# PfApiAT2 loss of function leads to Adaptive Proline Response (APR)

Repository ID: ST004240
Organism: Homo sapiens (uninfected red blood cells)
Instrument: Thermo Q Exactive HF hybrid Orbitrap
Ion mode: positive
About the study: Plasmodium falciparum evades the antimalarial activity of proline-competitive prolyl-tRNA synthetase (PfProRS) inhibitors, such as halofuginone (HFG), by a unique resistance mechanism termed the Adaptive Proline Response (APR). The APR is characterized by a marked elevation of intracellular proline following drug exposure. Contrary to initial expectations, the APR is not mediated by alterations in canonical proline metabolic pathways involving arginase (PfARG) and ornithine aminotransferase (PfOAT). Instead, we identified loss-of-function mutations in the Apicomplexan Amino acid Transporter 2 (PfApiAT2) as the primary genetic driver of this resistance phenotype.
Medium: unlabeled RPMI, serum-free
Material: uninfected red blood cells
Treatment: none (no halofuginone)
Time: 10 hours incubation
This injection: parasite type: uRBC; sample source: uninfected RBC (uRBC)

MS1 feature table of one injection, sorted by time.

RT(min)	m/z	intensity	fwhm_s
6.65	744.588	2.0e6	3
6.65	214.085	4.2e5	5
6.65	146.092	6.1e5	5
6.65	87.508	5.1e5	1
6.65	87.510	1.5e6	2
6.65	87.623	8.9e5	3
6.65	87.734	4.6e5	2
6.66	87.175	1.6e6	3
6.66	87.397	1.4e6	3
6.66	87.286	7.4e5	2
6.66	87.173	7.1e5	2
6.66	451.360	6.5e5	4
6.66	84.507	8.1e5	2
6.66	159.969	2.5e5	3
6.67	84.508	2.7e6	2
6.67	182.985	5.6e5	15
6.67	771.606	4.8e5	7
6.67	774.634	4.5e5	3
6.67	84.619	1.7e6	3
6.67	772.582	1.5e6	3
6.67	774.597	1.4e6	3
6.67	84.283	9.0e5	1
6.68	446.326	8.2e5	3
6.68	84.618	6.9e5	2
6.69	84.283	2.4e6	2
6.69	770.566	2.7e5	4
6.69	84.507	2.3e6	1
6.69	84.620	2.2e6	3
6.69	184.073	1.8e6	8
6.69	84.731	3.9e5	3
6.69	190.144	3.8e5	4
6.71	189.640	4.8e5	4
6.71	399.357	2.6e5	2
6.71	84.395	1.6e6	5
6.72	415.360	2.6e5	3
6.73	746.568	1.4e6	3
6.73	214.085	3.8e5	7
6.73	81.616	2.7e5	3
6.73	744.552	9.1e5	3
6.73	81.617	8.4e5	3
